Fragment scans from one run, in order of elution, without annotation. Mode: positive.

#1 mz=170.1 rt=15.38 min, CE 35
[153.1,9]
[124.1,100]
[123.1,93]

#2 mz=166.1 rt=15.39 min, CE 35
[149.0,5]
[121.1,10]
[120.1,100]

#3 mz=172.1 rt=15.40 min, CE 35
[157.1,4]
[128.1,10]
[127.1,100]

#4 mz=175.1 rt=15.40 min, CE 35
[158.1,5]
[128.0,100]

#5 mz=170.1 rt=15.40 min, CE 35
[153.1,8]
[124.1,100]
[123.1,91]

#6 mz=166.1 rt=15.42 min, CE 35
[149.0,5]
[121.2,10]
[120.1,100]

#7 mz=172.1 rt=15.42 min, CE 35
[157.1,5]
[128.1,12]
[127.1,100]

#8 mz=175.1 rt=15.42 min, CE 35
[158.1,5]
[128.1,100]

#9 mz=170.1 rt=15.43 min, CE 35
[153.0,9]
[124.1,100]
[123.0,94]

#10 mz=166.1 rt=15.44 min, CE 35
[149.0,5]
[121.1,8]
[120.1,100]

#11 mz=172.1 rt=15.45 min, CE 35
[157.1,5]
[128.1,12]
[127.0,100]

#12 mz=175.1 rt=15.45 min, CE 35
[128.2,100]

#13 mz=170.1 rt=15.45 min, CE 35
[153.1,10]
[124.1,100]
[123.1,87]

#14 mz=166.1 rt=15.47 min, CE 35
[149.0,5]
[126.0,6]
[121.1,9]
[120.1,100]

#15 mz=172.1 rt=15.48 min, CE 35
[157.0,6]
[128.1,12]
[127.1,100]

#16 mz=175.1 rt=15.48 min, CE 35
[158.1,6]
[128.1,100]

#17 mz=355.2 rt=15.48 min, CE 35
[337.0,67]
[319.2,8]
[182.0,100]
[164.1,12]

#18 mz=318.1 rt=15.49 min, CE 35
[302.3,6]
[284.9,100]
[267.2,4]
[257.1,5]
[255.1,4]
[239.1,9]
[237.0,11]

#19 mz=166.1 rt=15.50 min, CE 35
[149.1,4]
[125.9,9]
[121.1,9]
[120.0,100]

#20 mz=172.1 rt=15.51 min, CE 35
[157.1,5]
[128.1,11]
[127.1,100]

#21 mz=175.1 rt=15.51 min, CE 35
[158.0,5]
[128.1,100]

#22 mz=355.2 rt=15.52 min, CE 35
[337.1,58]
[336.4,10]
[319.2,8]
[182.0,100]
[164.2,12]

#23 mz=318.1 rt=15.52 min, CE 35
[303.1,4]
[302.2,10]
[285.0,100]
[284.3,16]
[267.2,6]
[257.2,8]
[255.0,5]
[239.1,10]
[237.0,10]

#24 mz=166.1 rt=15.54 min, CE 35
[149.0,6]
[126.0,18]
[121.1,9]
[120.0,100]

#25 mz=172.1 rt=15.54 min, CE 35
[157.1,6]
[128.1,12]
[127.1,100]

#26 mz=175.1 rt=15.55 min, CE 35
[158.1,6]
[128.1,100]

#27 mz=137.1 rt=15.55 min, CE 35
[120.1,6]
[95.0,6]
[91.0,5]
[90.0,100]

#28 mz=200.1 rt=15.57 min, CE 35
[183.1,30]
[182.1,100]
[158.9,9]
[158.1,8]
[155.1,7]
[154.1,21]
[141.1,13]
[140.1,71]
[139.1,5]
[136.1,5]
[122.1,6]

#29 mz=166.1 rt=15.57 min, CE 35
[149.0,5]
[120.1,100]

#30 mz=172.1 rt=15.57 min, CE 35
[157.1,6]
[128.1,12]
[127.1,100]

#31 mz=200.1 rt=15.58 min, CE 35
[183.1,100]
[155.1,17]
[141.1,46]
[140.1,20]

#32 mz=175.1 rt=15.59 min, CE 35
[158.1,8]
[128.1,100]

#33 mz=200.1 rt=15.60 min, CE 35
[183.1,29]
[182.1,100]
[158.9,6]
[158.0,7]
[155.1,6]
[154.1,21]
[141.1,13]
[140.1,69]
[139.2,5]
[136.1,4]
[122.0,7]

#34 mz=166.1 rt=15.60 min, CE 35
[149.1,5]
[120.1,100]

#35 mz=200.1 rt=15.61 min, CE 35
[183.0,100]
[155.1,17]
[141.0,46]
[140.1,19]

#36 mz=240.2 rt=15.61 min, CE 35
[195.1,100]

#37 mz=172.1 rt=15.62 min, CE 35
[157.1,7]
[128.1,13]
[127.1,100]

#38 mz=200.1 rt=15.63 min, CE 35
[183.1,29]
[182.1,100]
[158.9,9]
[157.9,9]
[155.1,7]
[154.1,19]
[141.0,13]
[140.1,70]
[139.2,7]
[136.0,4]
[122.1,8]

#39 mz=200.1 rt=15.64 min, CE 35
[183.1,100]
[155.1,19]
[141.1,49]
[140.1,19]
[123.2,5]

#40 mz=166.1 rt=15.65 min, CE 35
[149.1,6]
[120.1,100]

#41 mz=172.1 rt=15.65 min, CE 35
[157.1,8]
[132.0,5]
[128.1,13]
[127.1,100]

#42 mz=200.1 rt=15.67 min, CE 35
[183.1,29]
[182.0,100]
[159.0,16]
[157.9,21]
[155.1,8]
[154.1,21]
[141.1,14]
[140.1,72]
[139.1,5]
[136.1,4]
[122.1,6]
[74.1,10]

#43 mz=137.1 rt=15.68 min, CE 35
[120.0,7]
[118.9,4]
[95.1,5]
[91.1,4]
[90.0,100]

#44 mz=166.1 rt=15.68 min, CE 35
[149.0,6]
[120.1,100]

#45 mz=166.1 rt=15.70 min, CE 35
[149.1,8]
[125.9,48]
[125.3,4]
[121.1,10]
[120.1,100]

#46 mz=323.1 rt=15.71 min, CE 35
[305.2,22]
[279.3,5]
[278.3,5]
[277.1,4]
[235.1,26]
[233.2,7]
[218.2,5]
[217.1,100]
[200.1,5]
[173.1,24]
[156.2,24]
[146.2,7]
[120.0,21]

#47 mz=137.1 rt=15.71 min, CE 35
[120.1,7]
[95.0,4]
[91.1,4]
[90.0,100]
[81.1,4]

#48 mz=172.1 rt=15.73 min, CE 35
[157.1,8]
[132.1,6]
[128.1,13]
[127.1,100]

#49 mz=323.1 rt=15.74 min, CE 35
[305.2,13]
[304.4,4]
[279.2,4]
[278.2,5]
[235.3,24]
[233.2,6]
[218.2,6]
[217.1,100]
[200.2,6]
[173.1,19]
[156.1,23]
[120.1,19]
[102.0,6]

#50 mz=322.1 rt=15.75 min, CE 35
[304.3,12]
[303.6,8]
[286.2,7]
[278.2,7]
[277.1,4]
[276.1,5]
[235.1,26]
[233.2,5]
[217.1,100]
[200.1,6]
[173.1,19]
[156.1,21]
[120.0,18]

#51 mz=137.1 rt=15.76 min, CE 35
[120.1,5]
[119.0,4]
[95.0,4]
[91.1,4]
[90.0,100]

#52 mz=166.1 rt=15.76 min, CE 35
[149.0,6]
[120.0,100]

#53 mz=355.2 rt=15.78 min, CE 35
[338.2,7]
[337.1,100]
[319.1,4]
[182.0,34]

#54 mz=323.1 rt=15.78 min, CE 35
[305.2,15]
[304.3,6]
[287.3,8]
[279.2,8]
[278.2,6]
[277.1,4]
[235.1,26]
[233.2,5]
[218.2,7]
[217.2,100]
[209.2,4]
[208.2,4]
[200.2,6]
[174.2,4]
[173.1,24]
[156.1,30]
[120.0,21]
[102.1,5]

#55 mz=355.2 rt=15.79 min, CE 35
[338.2,100]
[337.4,14]
[320.2,5]
[183.2,21]
[182.1,19]

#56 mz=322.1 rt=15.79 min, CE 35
[305.2,7]
[304.2,30]
[303.3,8]
[286.2,14]
[279.2,8]
[278.3,14]
[277.2,8]
[276.0,7]
[235.2,25]
[233.3,5]
[218.1,6]
[217.1,100]
[208.1,20]
[207.2,5]
[200.0,7]
[173.3,27]
[156.1,25]
[120.0,20]

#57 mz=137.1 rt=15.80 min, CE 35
[120.1,6]
[118.9,4]
[95.1,5]
[90.0,100]

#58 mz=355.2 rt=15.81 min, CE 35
[338.2,7]
[337.1,100]
[182.1,32]

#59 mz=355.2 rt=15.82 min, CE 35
[338.2,100]
[337.5,18]
[183.1,23]
[182.1,21]

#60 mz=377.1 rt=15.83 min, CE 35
[360.2,7]
[359.2,100]
[341.2,4]
[317.2,32]
[311.2,18]
[290.3,6]
[207.2,18]
[206.1,6]
[204.1,9]
[176.1,7]

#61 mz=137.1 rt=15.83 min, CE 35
[120.0,6]
[118.9,4]
[95.0,5]
[90.0,100]

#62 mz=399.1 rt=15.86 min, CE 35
[145.1,6]
[144.1,100]
[126.0,5]

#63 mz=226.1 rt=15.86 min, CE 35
[210.2,100]
[209.2,11]
[192.2,26]
[191.5,4]
[181.2,8]
[93.2,25]
[92.0,15]

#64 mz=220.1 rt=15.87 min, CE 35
[202.1,100]
[184.2,29]
[174.1,5]
[116.0,5]
[90.0,37]

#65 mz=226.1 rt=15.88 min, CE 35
[211.2,72]
[210.2,100]
[209.2,97]
[193.2,22]
[192.2,32]
[191.1,24]
[187.0,17]
[182.2,13]
[181.2,12]
[180.2,6]
[120.0,9]
[119.0,6]
[116.1,6]
[93.1,60]
[92.0,27]
[91.1,5]
[75.1,5]

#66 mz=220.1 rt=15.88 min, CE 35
[202.1,100]
[184.1,31]
[174.1,5]
[116.0,5]
[90.0,39]

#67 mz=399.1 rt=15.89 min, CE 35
[145.1,6]
[144.0,100]
[126.1,5]

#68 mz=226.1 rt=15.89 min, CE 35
[209.1,100]
[191.1,24]
[180.2,4]
[116.1,4]
[93.1,14]
[92.0,14]
[91.0,5]

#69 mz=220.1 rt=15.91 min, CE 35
[204.1,4]
[203.2,32]
[202.1,48]
[185.1,10]
[184.1,16]
[175.1,100]
[116.1,4]
[90.0,30]

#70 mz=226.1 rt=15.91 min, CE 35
[210.2,100]
[192.2,29]
[187.0,5]
[181.1,8]
[93.0,25]
[92.0,14]

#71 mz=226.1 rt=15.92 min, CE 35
[209.2,100]
[191.1,26]
[180.1,5]
[93.1,14]
[92.0,14]
[91.0,5]

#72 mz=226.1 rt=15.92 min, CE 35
[208.2,100]
[190.1,29]
[179.1,6]
[93.0,6]
[92.0,9]
[91.0,7]
[90.0,14]

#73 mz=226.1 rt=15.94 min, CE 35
[210.2,100]
[192.2,30]
[186.9,8]
[182.2,4]
[181.1,9]
[93.1,25]
[92.0,16]

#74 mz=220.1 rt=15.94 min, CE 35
[202.1,100]
[184.1,30]
[174.1,6]
[116.0,5]
[90.0,39]

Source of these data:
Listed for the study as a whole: Medicago truncatula, blank sample
MS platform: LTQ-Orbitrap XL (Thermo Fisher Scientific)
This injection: cultivar: Jemalong A17; organism: Medicago truncatula; tissue: shoot; treatment: 13C-labeled
Dataset: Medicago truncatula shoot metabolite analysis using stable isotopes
